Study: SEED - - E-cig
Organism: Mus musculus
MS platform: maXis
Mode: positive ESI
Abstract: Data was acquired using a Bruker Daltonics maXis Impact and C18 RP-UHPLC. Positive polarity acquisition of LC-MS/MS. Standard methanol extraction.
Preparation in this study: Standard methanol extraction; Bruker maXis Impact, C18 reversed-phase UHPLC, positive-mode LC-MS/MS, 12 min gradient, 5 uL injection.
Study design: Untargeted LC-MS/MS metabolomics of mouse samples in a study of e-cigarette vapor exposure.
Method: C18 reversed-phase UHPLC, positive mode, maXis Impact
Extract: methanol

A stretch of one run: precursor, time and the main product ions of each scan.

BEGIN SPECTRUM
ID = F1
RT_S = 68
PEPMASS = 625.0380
# mass;intensity
622.0289;1000
623.0319;180
540.0059;119
477.9888;45
END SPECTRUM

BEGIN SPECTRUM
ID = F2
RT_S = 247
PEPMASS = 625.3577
# mass;intensity
622.0287;1000
623.0319;243
540.0062;121
558.0160;46
477.9893;45
END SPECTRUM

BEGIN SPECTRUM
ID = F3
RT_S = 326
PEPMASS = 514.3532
# mass;intensity
514.3544;1000
465.2529;602
431.2466;506
449.2568;505
413.2384;366
447.2469;243
467.2684;235
466.2610;149
395.2277;146
429.2344;120
432.2510;75
414.2432;71
450.2661;68
495.2664;68
468.2755;63
448.2454;39
484.3469;36
END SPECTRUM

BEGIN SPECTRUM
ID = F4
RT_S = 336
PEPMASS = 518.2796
# mass;intensity
431.2466;1000
449.2587;806
467.2701;691
413.2379;653
432.2500;323
450.2597;234
495.2628;212
395.2238;177
414.2404;176
468.2681;137
477.2482;68
496.2712;54
451.2615;40
END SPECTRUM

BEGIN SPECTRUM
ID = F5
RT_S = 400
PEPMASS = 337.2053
# mass;intensity
337.2050;1000
319.1960;434
335.1879;80
END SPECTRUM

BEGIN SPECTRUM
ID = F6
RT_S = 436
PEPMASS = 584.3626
# mass;intensity
561.3466;1000
562.3500;389
579.3583;291
543.3364;166
580.3655;84
563.3437;76
558.0185;45
END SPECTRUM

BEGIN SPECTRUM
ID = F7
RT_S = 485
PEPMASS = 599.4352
# mass;intensity
337.2054;1000
319.1953;392
338.2089;182
355.2155;95
320.1968;75
END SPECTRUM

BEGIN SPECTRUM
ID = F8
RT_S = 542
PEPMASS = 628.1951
# mass;intensity
355.0694;1000
223.0628;520
299.0613;457
285.0098;303
356.0710;293
225.0425;194
371.1002;190
359.0300;175
281.0500;174
357.0705;152
224.0650;133
266.9985;126
297.0855;120
429.0856;98
360.0306;96
372.0962;78
286.0105;78
300.0641;72
301.0598;69
341.0163;66
73.0470;62
207.0330;58
625.0519;55
373.0954;53
226.0425;52
167.0570;48
149.0436;44
430.0863;43
END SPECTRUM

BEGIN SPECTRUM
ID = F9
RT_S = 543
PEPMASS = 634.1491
# mass;intensity
634.1525;1000
357.0628;253
358.0684;235
162.9099;94
359.0715;94
END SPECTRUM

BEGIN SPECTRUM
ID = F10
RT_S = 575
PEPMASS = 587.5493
# mass;intensity
587.5479;1000
558.0163;57
END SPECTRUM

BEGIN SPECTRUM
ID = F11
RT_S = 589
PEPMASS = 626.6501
# mass;intensity
623.0327;1000
624.0350;708
541.0107;138
625.0396;79
540.0073;66
477.9944;63
542.0084;59
622.0302;57
476.9949;52
559.0175;51
478.9978;42
END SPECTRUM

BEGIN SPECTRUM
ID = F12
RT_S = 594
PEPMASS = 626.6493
# mass;intensity
623.0307;1000
624.0350;668
541.0127;140
625.0389;137
559.0213;67
477.9882;63
478.9891;58
190.9003;58
542.0139;51
622.0323;49
END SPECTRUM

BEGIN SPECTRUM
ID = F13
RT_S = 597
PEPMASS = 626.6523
# mass;intensity
623.0322;1000
624.0330;729
541.0108;146
625.0389;72
190.9009;68
622.0298;63
477.9956;45
479.0039;41
END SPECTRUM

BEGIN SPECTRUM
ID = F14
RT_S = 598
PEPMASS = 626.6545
# mass;intensity
623.0316;1000
624.0341;770
541.0100;124
625.0333;87
478.9948;85
190.8985;52
559.0080;46
540.0086;45
477.9951;44
622.0247;41
END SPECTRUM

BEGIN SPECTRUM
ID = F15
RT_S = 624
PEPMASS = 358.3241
# mass;intensity
219.1733;1000
220.1776;310
343.3012;147
203.1432;146
273.2212;114
205.1598;73
END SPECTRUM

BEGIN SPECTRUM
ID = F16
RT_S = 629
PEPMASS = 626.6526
# mass;intensity
623.0319;1000
624.0325;718
541.0070;157
190.9021;80
559.0200;76
477.9951;65
542.0103;63
478.9933;58
540.0020;52
625.0358;51
455.9843;46
476.9942;45
622.0245;44
END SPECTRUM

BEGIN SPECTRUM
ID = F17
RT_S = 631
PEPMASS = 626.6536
# mass;intensity
623.0306;1000
624.0355;812
541.0069;129
190.9011;118
394.9767;69
559.0187;67
542.0125;65
625.0337;62
477.9939;57
560.0203;54
476.9926;48
414.9811;45
393.9695;45
416.9711;44
478.9927;42
331.9522;40
END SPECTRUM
